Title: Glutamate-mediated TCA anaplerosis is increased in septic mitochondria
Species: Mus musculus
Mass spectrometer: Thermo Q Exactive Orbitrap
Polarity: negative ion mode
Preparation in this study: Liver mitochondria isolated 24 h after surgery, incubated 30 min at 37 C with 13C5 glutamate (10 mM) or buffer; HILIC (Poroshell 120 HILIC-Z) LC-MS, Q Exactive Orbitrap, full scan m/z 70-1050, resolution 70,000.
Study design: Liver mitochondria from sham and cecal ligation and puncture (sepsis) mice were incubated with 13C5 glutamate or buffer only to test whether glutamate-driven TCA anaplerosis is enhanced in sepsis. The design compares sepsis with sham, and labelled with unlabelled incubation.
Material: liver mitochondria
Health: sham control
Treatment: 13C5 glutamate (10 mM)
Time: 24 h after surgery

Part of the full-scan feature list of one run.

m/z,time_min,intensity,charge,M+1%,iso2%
258.072,1.35,2.1e5,-,-,-
104.036,1.36,2.9e6,1,3,-
361.139,1.36,1.6e6,1,13,-
388.150,1.36,8.7e5,1,13,-
74.025,1.36,6.2e5,-,-,-
113.036,1.36,5.7e5,-,-,-
331.129,1.36,5.2e5,1,12,-
239.017,1.36,4.9e5,-,-,-
573.221,1.36,3.9e5,-,-,-
402.166,1.37,1.3e6,1,14,-
471.153,1.37,9.2e5,1,15,-
134.046,1.37,8.5e5,-,-,-
184.073,1.37,3.0e5,-,-,-
188.068,1.37,2.3e5,-,-,-
78.959,1.37,2.2e5,-,-,-
272.087,1.37,2.1e5,-,-,-
202.084,1.38,2.6e6,1,8,-
161.057,1.38,1.6e6,1,6,-
88.041,1.38,1.6e6,1,3,-
127.052,1.38,1.1e6,1,5,-
381.111,1.38,7.5e5,1,10,-
128.036,1.38,6.0e5,-,-,-
345.144,1.38,5.7e5,1,14,-
288.132,1.38,5.4e5,1,11,-
291.144,1.38,3.3e5,-,-,-
155.002,1.38,2.0e5,-,-,-
191.068,1.39,3.6e6,1,6,-
118.051,1.39,3.4e6,1,4,-
259.106,1.39,2.1e6,1,10,-
325.126,1.39,1.2e6,1,13,-
284.100,1.39,7.1e5,-,-,-
375.155,1.39,5.6e5,-,-,-
332.170,1.39,5.1e5,-,-,-
79.958,1.39,2.4e5,-,-,-
275.149,1.39,2.1e5,-,-,-
412.148,1.39,2.0e5,-,-,-
232.095,1.40,4.2e6,1,8,1
298.115,1.40,1.9e6,1,8,-
186.101,1.40,1.4e6,1,6,-
218.079,1.40,1.0e6,1,7,-
305.159,1.40,5.3e5,-,-,-
268.105,1.40,4.6e5,-,-,-
246.122,1.40,4.2e5,-,-,-
346.186,1.40,2.9e5,-,-,-
222.077,1.40,2.9e5,-,-,-
115.088,1.40,2.5e5,-,-,-
179.057,1.41,4.0e6,1,6,1
274.142,1.41,1.6e6,1,13,-
273.121,1.41,1.2e6,1,12,-
215.034,1.41,9.9e5,1,7,31
339.142,1.41,8.9e5,1,14,-
239.078,1.41,8.8e5,1,10,-
113.025,1.41,8.0e5,1,5,-
355.137,1.41,4.5e5,-,-,-
101.072,1.41,2.7e5,-,-,-
178.073,1.41,2.1e5,-,-,-
161.046,1.42,1.1e6,1,7,-
201.089,1.42,7.7e5,-,-,-
369.153,1.42,6.7e5,-,-,-
221.067,1.42,5.1e5,-,-,-
143.035,1.42,3.7e5,-,-,-
264.110,1.42,3.5e5,-,-,-
480.185,1.42,2.2e5,-,-,-
622.221,1.42,2.1e5,-,-,-
263.126,1.42,2.0e5,-,-,-
171.078,1.42,2.0e5,-,-,-
649.232,1.42,2.0e5,-,-,-
563.185,1.43,2.9e6,1,23,5
503.163,1.43,2.4e6,1,19,-
246.110,1.43,2.0e6,-,-,-
192.088,1.43,4.5e5,-,-,-
383.121,1.43,3.2e5,-,-,-
185.094,1.43,2.6e5,-,-,-
517.190,1.44,3.3e6,-,-,-
487.180,1.44,3.2e6,-,-,-
501.195,1.44,2.1e6,-,-,-
845.274,1.44,1.9e6,-,-,-
547.201,1.44,1.8e6,-,-,-
466.125,1.44,1.4e6,-,-,-
665.215,1.44,1.2e6,-,-,-
219.099,1.44,1.1e6,-,-,-
430.158,1.44,1.1e6,-,-,-
473.164,1.44,1.0e6,-,-,-
556.167,1.44,8.3e5,-,-,-
574.212,1.44,6.6e5,-,-,-
558.217,1.44,5.5e5,-,-,-
503.174,1.44,4.5e5,-,-,-
446.153,1.45,3.4e6,-,-,-
502.179,1.45,3.5e5,-,-,-
720.205,1.45,2.6e5,-,-,-
119.034,1.46,2.6e6,-,-,-
71.013,1.46,1.9e6,-,-,-
682.754,1.46,2.5e5,-,-,-
681.209,1.47,1.1e6,1,25,-
339.281,1.47,7.4e5,-,-,-
678.051,1.47,6.7e5,-,-,-
688.459,1.47,6.7e5,-,-,-
85.280,1.47,5.9e5,-,-,-
456.173,1.47,5.7e5,-,-,-
445.121,1.47,4.3e5,-,-,-
417.126,1.48,4.6e6,1,13,-
76.139,1.48,3.1e6,-,-,-
684.198,1.48,1.7e6,-,-,-
429.126,1.48,1.6e6,-,-,-
342.121,1.48,1.6e6,-,-,-
729.230,1.48,1.4e6,1,19,-
431.142,1.48,1.3e6,1,25,-
113.930,1.48,1.2e6,-,-,-
170.809,1.48,1.0e6,-,-,-
443.142,1.48,9.2e5,-,-,-
82.586,1.48,7.9e5,-,-,-
342.952,1.48,7.9e5,-,-,-
101.024,1.48,7.7e5,-,-,-
339.093,1.48,6.0e5,-,-,-
76.251,1.48,5.0e5,-,-,-
501.220,1.48,4.8e5,-,-,-
114.041,1.48,4.8e5,-,-,-
464.143,1.48,4.5e5,-,-,-
117.124,1.48,4.3e5,-,-,-
469.133,1.48,3.9e5,-,-,-
521.174,1.48,3.9e5,-,-,-
459.137,1.48,3.3e5,-,-,-
683.700,1.48,3.1e5,-,-,-
413.131,1.48,2.9e5,-,-,-
403.482,1.48,2.4e5,-,-,-
398.801,1.48,2.3e5,-,-,-
92.327,1.48,2.2e5,-,-,-
82.697,1.48,2.2e5,-,-,-
101.021,1.48,2.0e5,-,-,-
71.013,1.49,2.1e6,-,-,-
113.024,1.49,9.2e5,-,-,-
435.092,1.49,4.1e5,-,-,-
384.116,1.49,3.7e5,-,-,-
441.126,1.49,3.1e5,-,-,-
101.020,1.49,2.9e5,-,-,-
171.060,1.49,2.5e5,-,-,-
128.587,1.49,2.1e5,-,-,-
170.934,1.49,2.1e5,-,-,-
388.111,1.50,1.4e6,1,15,-
445.157,1.50,9.6e5,1,29,90
688.239,1.50,4.4e5,-,-,-
208.057,1.50,3.7e5,-,-,-
430.122,1.50,3.3e5,-,-,-
92.326,1.50,3.0e5,-,-,-
221.067,1.51,3.4e6,1,9,-
85.279,1.51,1.2e6,-,-,-
341.093,1.51,1.1e6,-,-,-
683.265,1.51,1.1e6,-,-,-
113.025,1.51,9.3e5,-,-,-
239.078,1.51,4.4e5,-,-,-
341.078,1.51,3.3e5,-,-,-
100.285,1.51,3.1e5,-,-,-
341.052,1.51,3.0e5,-,-,-
341.044,1.51,2.2e5,-,-,-
89.024,1.52,3.1e6,-,-,-
105.038,1.52,6.6e5,-,-,-
143.035,1.52,5.7e5,-,-,-
113.930,1.52,5.6e5,-,-,-
79.957,1.52,3.8e5,-,-,-
430.130,1.52,3.0e5,-,-,-
207.051,1.52,2.1e5,-,-,-
341.155,1.52,2.1e5,-,-,-
161.046,1.53,9.6e5,-,-,-
121.030,1.53,6.4e5,-,-,-
572.233,1.53,3.8e5,-,-,-
503.174,1.53,3.0e5,-,-,-
85.029,1.53,2.3e5,-,-,-
553.963,1.53,2.2e5,-,-,-
532.209,1.53,2.2e5,-,-,-
379.084,1.54,2.1e6,-,-,-
253.094,1.54,1.8e6,1,10,-
101.025,1.54,1.4e6,-,-,-
87.045,1.54,8.5e5,-,-,-
545.222,1.54,7.1e5,-,-,-
87.009,1.54,6.7e5,-,-,-
99.009,1.54,3.6e5,-,-,-
683.282,1.54,3.2e5,-,-,-
533.186,1.54,2.6e5,-,-,-
193.072,1.54,2.2e5,-,-,-
116.035,1.54,2.0e5,-,-,-
546.439,1.54,2.0e5,-,-,-
127.040,1.54,1.9e5,-,-,-
404.106,1.55,2.0e6,-,-,-
719.201,1.55,8.7e5,-,-,-
458.189,1.55,4.1e5,-,-,-
145.062,1.55,3.0e5,-,-,-
71.013,1.55,2.9e5,-,-,-
846.278,1.55,2.3e5,-,-,-
341.120,1.56,4.0e6,-,-,-
148.041,1.56,6.8e5,1,18,-
114.056,1.56,6.8e5,-,-,-
341.130,1.56,5.4e5,-,-,-
137.548,1.56,3.5e5,-,-,-
342.955,1.56,3.4e5,-,-,-
99.147,1.57,1.1e6,-,-,-
79.957,1.57,1.1e6,-,-,-
180.088,1.57,6.7e5,-,-,-
85.030,1.57,3.7e5,-,-,-
157.124,1.57,3.7e5,-,-,-
147.020,1.57,3.4e5,-,-,-
